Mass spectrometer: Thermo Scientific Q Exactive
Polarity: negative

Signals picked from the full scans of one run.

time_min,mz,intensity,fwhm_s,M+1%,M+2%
17.47,909.925,2.3e5,2,-,-
17.47,804.953,2.3e5,6,85,-
17.47,722.962,2.2e5,4,-,-
17.47,771.478,2.2e5,11,-,-
17.47,362.982,1.8e5,8,-,-
17.47,685.977,1.7e5,8,-,-
17.47,645.960,1.7e5,12,-,-
17.48,636.494,4.2e5,11,-,-
17.48,862.506,3.6e5,8,77,-
17.48,792.985,3.1e5,5,-,-
17.48,730.477,2.8e5,10,-,-
17.48,550.618,2.4e5,10,-,-
17.48,262.878,2.4e5,16,-,-
17.48,824.961,2.3e5,15,-,-
17.48,541.966,2.3e5,5,-,-
17.48,500.965,2.0e5,7,-,-
17.48,724.984,1.5e5,3,-,-
17.48,387.786,9.4e4,9,-,-
17.49,628.966,4.2e5,10,-,-
17.49,918.980,4.1e5,4,-,-
17.49,513.489,3.8e5,4,-,-
17.49,903.507,3.8e5,7,-,-
17.49,897.946,3.7e5,7,-,-
17.49,833.985,3.4e5,5,-,-
17.49,850.024,3.4e5,12,64,-
17.49,633.979,3.3e5,5,-,-
17.49,674.981,2.9e5,4,-,-
17.49,758.968,2.9e5,16,-,-
17.49,956.488,2.8e5,6,-,-
17.49,756.542,2.7e5,3,-,-
17.49,545.480,2.1e5,6,-,-
17.49,973.028,2.1e5,3,-,-
17.49,504.996,2.1e5,7,-,-
17.49,616.985,2.1e5,5,-,-
17.49,648.975,2.0e5,3,-,-
17.49,487.003,2.0e5,4,-,-
17.49,996.989,1.8e5,3,-,-
17.49,426.738,1.6e5,5,-,-
17.50,345.221,3.3e5,19,-,-
17.50,705.986,3.2e5,4,-,-
17.50,857.446,2.6e5,3,-,-
17.50,263.149,2.6e5,17,-,-
17.50,660.955,1.9e5,6,-,-
17.50,693.440,1.8e5,2,-,-
17.50,180.041,1.8e5,3,-,-
17.50,225.995,1.7e5,3,-,-
17.50,794.937,1.7e5,5,-,-
17.50,640.945,2.1e5,5,-,-
17.50,696.962,1.3e5,3,-,-
17.51,614.959,2.6e5,3,-,-
17.51,602.977,2.4e5,7,-,-
17.51,245.997,1.8e5,4,-,-
17.51,688.946,1.7e5,4,-,-
17.52,577.950,3.6e5,7,46,-
17.52,733.940,3.5e5,3,-,-
17.52,651.937,3.3e5,11,-,-
17.52,610.936,3.3e5,6,-,-
17.52,536.948,3.2e5,4,-,-
17.52,553.960,2.5e5,4,-,-
17.52,98.975,2.4e5,12,-,-
17.52,729.947,1.9e5,7,-,-
17.52,764.940,1.8e5,5,-,-
17.52,778.936,1.4e5,4,-,-
17.52,140.009,1.3e5,6,-,-
17.52,492.006,1.3e5,4,-,-
17.52,524.938,7.8e4,4,-,-
17.53,630.961,3.6e5,4,-,-
17.53,493.985,3.3e5,4,-,-
17.53,120.017,3.0e5,3,-,-
17.53,696.933,2.4e5,5,-,-
17.53,248.985,2.3e5,10,-,-
17.53,322.001,2.1e5,7,-,-
17.53,568.986,2.1e5,2,-,-
17.53,712.964,1.9e5,7,-,-
17.53,674.951,1.9e5,3,-,-
17.53,517.452,1.8e5,3,-,-
17.53,101.011,1.7e5,11,-,-
17.53,860.938,1.3e5,9,-,-
17.53,307.003,1.1e5,6,-,-
17.54,475.950,3.9e5,7,-,-
17.54,412.967,3.0e5,6,-,-
17.54,442.964,2.2e5,3,-,-
17.54,422.968,1.9e5,4,-,-
17.54,682.938,1.8e5,3,-,-
17.54,322.995,1.6e5,5,-,-
17.54,563.956,1.5e5,5,-,-
17.54,630.932,1.4e5,5,-,-
17.54,908.918,1.2e5,4,-,-
17.54,652.437,1.2e5,3,-,-
17.54,180.038,1.1e5,6,-,-
17.55,548.957,3.8e5,5,-,-
17.55,466.954,3.7e5,6,-,-
17.55,495.947,3.5e5,3,-,-
17.55,196.983,2.8e5,11,-,-
17.55,614.929,2.5e5,5,-,-
17.55,662.909,2.1e5,4,-,-
17.55,528.933,2.0e5,3,-,-
17.55,487.931,1.6e5,3,-,-
17.55,451.975,1.4e5,6,-,-
17.55,138.988,1.3e5,4,-,-
17.55,589.930,1.2e5,2,-,-
17.55,606.999,1.1e5,4,-,-
17.55,369.972,1.0e5,5,-,-
17.55,143.999,9.2e4,6,-,-
17.56,384.951,4.1e5,5,-,-
17.56,411.983,3.3e5,6,-,-
17.56,646.878,2.2e5,3,-,-
17.56,744.912,1.8e5,4,-,-
17.56,564.874,1.8e5,5,-,-
17.56,548.929,1.2e5,3,-,-
17.56,533.977,1.0e5,4,-,-
17.56,574.910,9.4e4,2,-,-
17.56,552.928,9.1e4,3,-,-
17.57,302.948,4.1e5,7,-,-
17.57,458.910,3.9e5,6,-,-
17.57,532.925,2.9e5,5,-,-
17.57,232.979,2.8e5,3,-,-
17.57,330.964,2.5e5,6,-,-
17.57,450.923,2.4e5,5,-,-
17.57,232.925,2.0e5,2,-,-
17.57,329.980,2.0e5,7,-,-
17.57,130.060,1.9e5,4,-,-
17.57,580.906,1.8e5,4,-,-
17.57,314.969,1.3e5,5,-,-
17.57,155.947,1.3e5,2,-,-
17.57,280.969,1.2e5,7,-,-
17.57,426.935,1.2e5,5,-,-
17.57,174.955,1.1e5,2,-,-
17.57,720.893,9.5e4,2,-,-
17.57,361.993,9.3e4,6,-,-
17.57,143.075,8.3e4,5,-,-
17.57,402.917,8.0e4,5,-,-
17.57,686.870,6.8e4,3,-,-
17.58,144.975,3.9e5,19,-,-
17.58,101.981,3.8e5,3,-,-
17.58,518.931,2.5e5,5,-,-
17.58,436.928,2.2e5,5,-,-
17.58,264.008,1.9e5,8,-,-
17.58,470.925,1.7e5,4,-,-
17.58,380.935,1.6e5,3,-,-
17.58,96.977,1.5e5,4,-,-
17.58,388.922,1.2e5,9,-,-
17.58,490.915,1.1e5,3,-,-
17.58,542.892,8.7e4,4,-,-
17.58,299.006,8.0e4,10,-,-
17.58,242.965,7.3e4,6,-,-
17.59,158.989,4.1e5,15,-,-
17.59,180.932,2.7e5,6,-,-
17.59,368.920,2.4e5,8,-,-
17.59,94.951,9.1e4,6,-,-
17.59,180.977,6.4e4,23,-,-
17.59,435.944,6.2e4,5,-,-
17.59,156.928,5.6e4,6,-,-
17.59,140.009,5.3e4,3,-,-
17.60,248.961,1.8e5,9,-,-
17.60,416.900,1.6e5,7,-,-
17.60,232.965,1.6e5,8,-,-
17.60,158.939,1.5e5,3,-,-
17.60,246.857,1.5e5,8,-,-
17.60,482.871,1.4e5,5,-,-
17.60,492.907,9.9e4,3,-,-
17.60,287.969,7.9e4,4,-,-
17.60,347.886,7.6e4,8,-,-
17.60,247.977,7.4e4,4,-,-
17.60,362.972,7.4e4,3,-,-
17.60,522.863,6.9e4,3,-,-
17.60,99.926,6.6e4,5,-,-
17.60,141.194,6.6e4,6,-,-
17.60,520.910,6.5e4,3,-,-
17.60,200.945,5.6e4,5,-,-
17.60,239.998,5.6e4,5,-,-
17.60,353.941,4.3e4,5,-,-
17.61,268.924,3.7e5,9,-,-
17.61,334.896,3.4e5,9,-,-
17.61,400.868,2.1e5,9,-,-
17.61,354.925,1.8e5,7,-,-
17.61,244.906,1.3e5,10,-,-
17.61,410.904,1.1e5,6,-,-
17.61,438.907,9.6e4,6,-,-
17.61,392.881,8.3e4,5,-,-
17.61,283.023,7.1e4,4,-,-
17.61,328.901,7.1e4,4,-,-
17.61,263.150,6.5e4,6,-,-
17.61,346.938,6.4e4,5,-,-
17.61,138.971,5.9e4,6,-,-
17.61,506.832,5.8e4,7,-,-
17.61,114.934,5.8e4,3,-,-
17.61,157.054,5.3e4,10,-,-
17.61,158.995,5.1e4,9,-,-
17.61,222.927,4.1e4,6,-,-
17.62,202.953,1.1e5,10,-,-
17.62,326.909,9.9e4,7,-,-
17.62,95.010,9.4e4,11,-,-
17.62,99.046,7.0e4,3,-,-
17.62,412.883,6.8e4,5,-,-
17.62,346.912,5.9e4,9,-,-
17.62,283.029,3.9e4,9,-,-
17.63,272.922,1.9e5,9,-,-
17.63,182.989,1.1e5,17,-,-
17.63,440.861,6.1e4,4,-,-
